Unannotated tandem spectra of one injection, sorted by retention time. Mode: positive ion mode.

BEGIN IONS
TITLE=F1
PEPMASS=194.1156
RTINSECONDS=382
194.1180 100
165.0511 13
163.1289 14
152.1033 15
138.9043 5
135.0435 11
135.0000 11
132.9270 10
END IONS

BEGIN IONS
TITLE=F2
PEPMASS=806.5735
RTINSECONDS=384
806.5695 44
789.6700 3
630.2455 2
357.1502 2
290.1310 3
186.0783 3
185.0764 5
184.0734 100
125.0020 3
END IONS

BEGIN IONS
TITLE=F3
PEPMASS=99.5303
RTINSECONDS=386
97.0262 56
96.0076 100
90.9468 43
87.0027 41
END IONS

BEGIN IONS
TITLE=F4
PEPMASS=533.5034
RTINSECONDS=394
531.3957 17
486.7590 13
442.7705 13
426.7902 13
423.2671 12
412.2267 12
398.9641 13
392.8314 10
391.7168 12
383.1497 16
367.1647 13
366.9344 17
360.9673 10
345.0668 15
303.1903 10
280.2545 9
279.2478 18
278.2495 100
243.0367 10
183.0096 10
149.0178 13
142.0160 12
END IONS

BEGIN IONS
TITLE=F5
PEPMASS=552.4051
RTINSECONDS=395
552.3985 100
550.6261 7
550.4512 7
550.2429 8
540.5200 17
538.7518 7
526.0270 12
523.9960 7
502.7431 11
480.5211 6
461.9966 7
437.2953 18
435.3844 7
400.2080 6
326.9764 7
317.8960 7
257.0782 9
187.9993 7
184.0735 32
125.0225 7
124.9986 20
104.1045 21
END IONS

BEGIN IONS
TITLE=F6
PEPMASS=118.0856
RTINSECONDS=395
118.0856 100
118.0256 7
118.0007 8
117.0710 4
END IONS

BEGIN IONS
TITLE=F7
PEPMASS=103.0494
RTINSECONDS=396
103.0488 7
100.0306 25
97.0259 36
88.0211 100
84.0428 4
79.0172 13
END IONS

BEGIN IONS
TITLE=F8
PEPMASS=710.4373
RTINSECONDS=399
710.4390 100
649.3197 10
638.6070 9
638.0342 10
624.9926 10
607.0755 11
451.2592 10
451.0804 9
443.9006 10
442.7960 9
386.2805 25
385.2780 43
383.7738 13
367.4283 9
326.1712 29
253.0540 10
228.1935 56
227.1787 9
184.0714 16
143.0842 11
116.0690 17
93.0727 10
END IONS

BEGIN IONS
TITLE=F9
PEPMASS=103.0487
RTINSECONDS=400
103.0505 8
100.0283 34
98.0264 14
97.0276 51
88.0616 5
88.0234 100
87.9215 12
84.9595 9
79.0172 81
78.9792 12
END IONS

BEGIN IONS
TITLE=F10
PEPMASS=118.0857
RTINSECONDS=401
118.0865 100
76.9321 12
END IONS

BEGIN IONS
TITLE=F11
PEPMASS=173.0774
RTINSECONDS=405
173.0777 100
167.9487 17
149.9364 6
140.0175 18
130.9635 6
122.0167 8
END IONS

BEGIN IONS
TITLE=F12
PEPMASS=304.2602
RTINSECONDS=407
304.2567 100
289.2594 19
280.8700 9
272.9999 9
262.8280 6
219.1046 9
210.1859 7
181.0331 8
177.1717 12
153.0065 8
151.9294 5
147.1135 7
121.0945 8
95.0842 6
END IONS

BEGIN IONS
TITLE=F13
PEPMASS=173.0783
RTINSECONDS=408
173.0779 100
167.9515 5
155.9717 9
149.9428 6
140.9486 8
131.0534 8
END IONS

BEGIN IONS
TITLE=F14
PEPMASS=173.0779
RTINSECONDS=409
173.0777 100
136.1098 5
131.9972 8
130.0635 7
124.9499 8
87.0529 6
END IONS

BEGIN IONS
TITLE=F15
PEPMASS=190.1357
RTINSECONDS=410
190.1355 100
188.1388 58
187.1155 48
184.0002 35
176.0253 35
172.0302 48
167.9759 47
139.0049 40
123.1083 18
108.9559 35
79.0545 39
END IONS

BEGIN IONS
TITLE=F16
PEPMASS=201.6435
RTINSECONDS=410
200.1327 15
197.1333 13
190.1320 12
188.1330 100
184.0651 7
181.1243 10
179.1296 76
179.0883 14
178.9753 11
178.9476 10
178.8557 9
178.8321 11
170.9879 9
170.1237 35
163.0149 16
142.0774 13
141.0196 9
137.0277 9
116.9359 24
END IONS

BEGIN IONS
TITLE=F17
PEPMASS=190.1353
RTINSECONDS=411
190.1322 62
181.0710 48
180.1834 93
173.0794 93
172.9731 90
167.9427 83
152.0343 62
136.1108 97
131.9742 100
END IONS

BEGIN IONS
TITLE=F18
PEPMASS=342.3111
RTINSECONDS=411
338.2385 6
302.7582 5
302.2498 8
302.0538 5
301.7549 48
301.2534 88
301.1387 4
301.0961 5
283.2817 31
282.2816 100
265.2562 9
257.1374 4
247.2410 11
198.1844 5
184.0718 3
179.1274 3
156.1378 9
143.1218 4
128.1054 6
100.0771 4
97.1022 12
81.0682 4
END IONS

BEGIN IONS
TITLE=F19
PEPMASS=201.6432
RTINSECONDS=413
199.1160 26
196.9348 23
195.1038 24
194.0488 25
190.1367 68
189.0679 15
188.1357 100
179.1258 79
177.9819 11
174.0415 10
173.0432 17
170.1235 18
167.0351 10
159.9439 15
141.0253 14
END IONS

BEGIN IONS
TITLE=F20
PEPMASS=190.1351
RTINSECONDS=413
188.1293 91
179.1300 52
149.9374 42
134.9845 97
125.9850 79
107.0539 100
END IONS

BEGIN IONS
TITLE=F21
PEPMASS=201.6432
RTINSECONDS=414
199.1679 18
199.1440 35
199.1248 54
198.0799 18
190.1355 52
187.1776 16
183.9359 47
179.1700 19
179.1291 100
179.0779 21
172.9534 16
170.1206 34
156.9826 35
131.9473 14
129.0573 29
124.9890 31
82.9426 23
END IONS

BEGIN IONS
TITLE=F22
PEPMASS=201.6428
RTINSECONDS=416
190.1406 62
179.9838 34
179.2061 48
179.1313 100
179.0909 41
178.2174 34
177.9520 27
174.0487 38
169.1462 31
129.0709 41
114.0549 42
END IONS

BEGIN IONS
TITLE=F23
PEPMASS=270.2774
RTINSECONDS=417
270.2785 100
258.1183 6
252.9021 3
233.0369 4
200.1679 9
157.0210 4
151.0065 5
139.1088 3
130.9982 8
109.0058 5
107.0831 11
97.1009 5
END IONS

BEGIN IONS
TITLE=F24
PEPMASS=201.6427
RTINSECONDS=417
199.0601 26
190.1825 52
190.1324 100
188.1309 14
182.0723 25
182.0376 33
179.1304 61
161.9684 24
157.9859 50
82.9421 24
END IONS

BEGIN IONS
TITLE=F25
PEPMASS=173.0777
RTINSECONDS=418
173.0780 100
167.9326 7
135.9700 6
109.0993 6
END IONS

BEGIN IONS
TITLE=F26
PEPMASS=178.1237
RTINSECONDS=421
178.1202 100
155.9299 9
149.0155 10
135.0635 9
119.0492 27
97.9933 10
END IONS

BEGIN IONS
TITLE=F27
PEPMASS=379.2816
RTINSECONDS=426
379.2828 100
377.3013 10
376.7735 11
362.1704 10
357.2323 8
349.1780 9
344.2499 10
339.2681 7
337.2069 17
337.1524 9
337.1071 11
336.1693 7
334.1599 21
331.3406 8
319.1951 14
267.0989 10
239.1489 9
237.1205 11
229.0624 8
160.9992 10
133.9775 7
82.0645 12
END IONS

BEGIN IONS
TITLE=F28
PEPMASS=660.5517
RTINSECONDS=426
478.3244 2
381.2552 3
380.2838 19
379.9656 3
379.2810 100
377.1548 4
339.2385 2
337.2036 8
311.0183 2
305.2664 2
304.2618 14
END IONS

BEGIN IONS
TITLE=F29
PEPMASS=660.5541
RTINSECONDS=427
621.0364 2
381.2845 5
380.2852 17
379.2811 100
379.2238 5
377.1458 3
343.1858 2
337.2093 4
305.2617 5
304.2612 11
END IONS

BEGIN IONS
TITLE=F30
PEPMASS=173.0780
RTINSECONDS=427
173.0784 100
153.9543 7
146.8904 10
132.0632 4
131.9297 8
130.0636 24
123.0329 13
95.0808 10
91.9049 6
END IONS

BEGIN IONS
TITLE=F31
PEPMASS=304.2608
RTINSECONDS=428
304.2622 100
302.2552 4
301.9468 3
289.2433 2
282.8070 2
280.8798 2
270.8788 2
197.1940 2
191.1835 2
167.1104 2
163.1453 2
93.0691 3
END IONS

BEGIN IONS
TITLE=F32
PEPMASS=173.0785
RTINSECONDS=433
173.0792 100
168.9117 6
154.9120 8
149.9488 9
149.0056 7
143.9776 6
136.9652 7
133.9264 7
131.0252 9
109.0973 8
END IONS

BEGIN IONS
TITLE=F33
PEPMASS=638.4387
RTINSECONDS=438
638.4395 100
635.8747 2
621.4344 3
620.4221 2
589.3474 2
512.7432 2
449.1413 2
428.1161 2
380.2530 3
337.2021 2
327.1723 2
326.1779 8
326.1443 4
315.2859 4
314.2779 9
313.2747 26
246.2031 2
229.1991 12
228.1961 41
117.0716 3
116.0702 36
98.0590 3
END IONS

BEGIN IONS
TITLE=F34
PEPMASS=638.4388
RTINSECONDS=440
638.4395 100
620.4291 2
572.2500 1
513.1397 1
497.7625 1
495.2935 1
471.1742 1
400.2002 2
326.1736 3
318.2795 1
314.2700 3
313.2764 19
313.1335 1
287.1827 1
248.2207 1
247.2110 2
246.2049 3
229.2035 6
228.1944 41
165.1588 1
134.0844 2
116.0690 18
END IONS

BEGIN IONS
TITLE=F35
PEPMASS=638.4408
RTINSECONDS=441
638.4377 100
636.8286 5
621.5364 4
619.3357 4
571.7473 4
482.1908 5
472.7394 4
400.2097 4
385.2713 5
358.7237 5
357.2328 4
314.2747 10
313.2712 58
275.8946 5
250.0062 4
246.2068 7
229.1960 11
228.1966 77
195.1612 5
116.0697 43
98.0590 7
89.9803 5
END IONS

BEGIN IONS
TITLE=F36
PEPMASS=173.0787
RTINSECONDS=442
173.0779 100
167.0261 7
158.0934 9
149.9328 7
138.0869 7
131.0289 9
130.0633 16
122.0184 7
117.9798 7
109.9099 4
END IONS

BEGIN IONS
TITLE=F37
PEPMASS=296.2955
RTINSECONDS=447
296.2953 100
280.2646 6
276.9948 7
236.9318 10
158.9628 7
128.1032 15
123.1178 9
118.9904 9
114.0879 7
111.0798 9
97.1007 11
95.0853 10
83.0834 11
END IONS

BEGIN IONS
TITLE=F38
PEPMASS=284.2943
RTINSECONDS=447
284.2976 100
282.2775 19
273.9930 4
265.2525 7
262.8931 5
248.2488 7
247.2585 10
244.9260 7
244.8446 5
240.2641 4
214.9866 6
208.8600 4
175.0379 4
153.1236 8
136.1189 5
129.0711 7
111.0817 7
109.0971 6
97.0988 5
88.0782 11
86.0586 7
83.0848 7
END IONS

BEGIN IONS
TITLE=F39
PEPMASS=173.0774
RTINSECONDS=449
173.0775 100
151.9413 4
150.8952 5
150.0150 5
149.9468 12
131.9937 5
END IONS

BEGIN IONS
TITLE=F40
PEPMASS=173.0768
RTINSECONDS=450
173.0766 100
148.9760 9
148.9401 7
109.9674 10
90.9796 9
END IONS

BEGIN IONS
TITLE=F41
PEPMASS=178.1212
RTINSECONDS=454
178.1216 100
171.9489 9
155.9314 15
150.0648 9
149.0128 7
140.9932 15
135.9862 6
135.9246 13
119.0460 19
END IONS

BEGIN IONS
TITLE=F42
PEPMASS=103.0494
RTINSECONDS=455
103.0480 19
97.0291 39
91.1007 6
88.0244 100
79.0168 37
END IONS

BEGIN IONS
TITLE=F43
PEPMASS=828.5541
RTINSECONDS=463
828.5552 100
825.9483 4
774.5143 3
773.5056 8
771.4855 7
770.4806 18
769.4732 37
647.4865 6
646.4887 9
645.4847 32
624.5077 5
623.5093 7
573.4432 4
550.3300 5
540.2183 4
487.1036 3
309.2726 3
184.0726 24
163.0182 5
147.9860 3
146.9806 22
86.0948 6
END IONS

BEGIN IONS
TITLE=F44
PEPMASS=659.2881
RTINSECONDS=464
659.2867 100
615.7158 6
583.2612 6
563.4257 9
506.3367 6
502.3413 6
485.9587 7
480.3217 7
468.1844 6
459.2352 5
433.2462 5
416.9592 5
387.7287 6
378.9311 6
339.9895 8
327.1530 7
278.9417 6
278.2794 6
263.1481 7
184.0719 7
164.0170 10
138.9034 5
END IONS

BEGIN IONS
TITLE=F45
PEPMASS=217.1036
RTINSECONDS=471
217.1052 100
192.9678 5
187.0446 11
176.9804 9
174.0203 5
151.9470 5
149.1344 3
133.9268 5
131.9767 4
90.9759 6
80.9469 8
END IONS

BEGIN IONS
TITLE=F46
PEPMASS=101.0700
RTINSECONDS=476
101.0707 100
98.0083 17
89.0011 14
88.0230 24
END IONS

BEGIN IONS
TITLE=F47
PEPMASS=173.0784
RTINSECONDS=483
173.0791 100
151.9401 7
146.0637 10
130.9624 10
113.0288 10
98.0593 16
END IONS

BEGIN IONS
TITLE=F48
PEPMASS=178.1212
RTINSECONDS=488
178.1201 100
155.9332 7
135.9208 6
135.0789 7
91.0538 14
END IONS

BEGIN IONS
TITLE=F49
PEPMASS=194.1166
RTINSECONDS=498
194.1138 100
175.0599 6
170.9734 13
151.0429 11
135.0474 38
97.9911 11
END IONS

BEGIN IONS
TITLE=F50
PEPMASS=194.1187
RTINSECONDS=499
194.1168 100
155.1900 11
147.9565 9
135.0469 14
133.0836 6
116.9668 6
END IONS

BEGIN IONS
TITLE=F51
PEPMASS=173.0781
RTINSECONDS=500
173.0800 100
131.0265 7
127.9753 6
115.0508 6
90.9757 7
END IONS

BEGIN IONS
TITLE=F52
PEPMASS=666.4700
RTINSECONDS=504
666.4728 100
664.7363 2
663.4247 3
648.4689 5
643.5912 3
619.0311 2
615.9628 2
511.0940 3
456.9702 2
341.3051 27
336.8043 2
326.1735 4
301.1454 3
246.2064 3
229.1979 13
228.1935 48
228.1590 4
214.0480 2
162.9936 2
128.0674 2
127.1493 3
116.0698 22
END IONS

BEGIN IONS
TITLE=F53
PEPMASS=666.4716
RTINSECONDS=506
666.4708 100
663.4343 3
649.4718 3
648.4839 2
538.9937 2
342.3004 4
341.3030 36
327.1817 2
326.1688 3
285.2779 2
249.1609 2
246.2040 7
230.1714 2
229.1935 11
228.1968 70
228.1292 2
136.0133 2
134.0779 2
127.0212 2
117.0741 3
116.0701 27
93.9701 3
END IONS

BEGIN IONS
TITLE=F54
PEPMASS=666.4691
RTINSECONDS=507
666.4719 100
663.4472 2
649.4681 2
648.4521 5
554.3422 2
504.6913 2
471.9149 2
376.8463 2
342.3048 8
341.3054 42
326.1664 7
269.9399 3
246.2032 4
230.2016 4
229.1991 16
228.1953 89
228.1553 2
186.0766 3
184.1701 4
118.0762 2
116.0700 23
95.0818 2
END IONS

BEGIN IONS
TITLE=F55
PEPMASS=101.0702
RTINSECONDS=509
101.0705 100
97.7494 6
97.5095 17
88.5069 6
END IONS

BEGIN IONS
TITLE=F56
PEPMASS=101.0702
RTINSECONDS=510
101.0706 100
98.0096 15
89.0034 7
88.0230 8
79.9955 8
78.9401 8
END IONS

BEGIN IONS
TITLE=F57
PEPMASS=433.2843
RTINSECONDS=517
433.2868 100
416.4468 11
416.2627 11
409.2888 19
377.2225 16
375.2155 10
359.1987 13
333.1998 17
307.7848 9
258.1831 11
233.9874 9
231.1467 21
216.1340 32
203.0217 10
189.0349 13
188.1055 10
172.9903 10
164.0764 10
157.0948 9
119.0114 11
86.0984 18
80.9496 10
END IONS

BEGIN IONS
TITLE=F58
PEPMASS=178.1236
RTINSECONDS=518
178.1234 100
153.9565 14
153.9365 23
138.0848 10
137.1094 10
136.0831 6
135.9222 7
134.0571 15
119.0481 39
END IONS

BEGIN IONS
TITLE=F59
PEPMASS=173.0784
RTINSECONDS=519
173.0789 100
169.9345 4
153.9501 5
131.9323 5
130.0547 7
126.0894 4
108.9601 6
END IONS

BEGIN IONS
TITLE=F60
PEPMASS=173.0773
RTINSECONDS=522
173.0782 100
149.9428 7
137.9611 9
END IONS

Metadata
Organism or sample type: Mus musculus
Mass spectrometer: maXis
Data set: CalTech murine model autism study
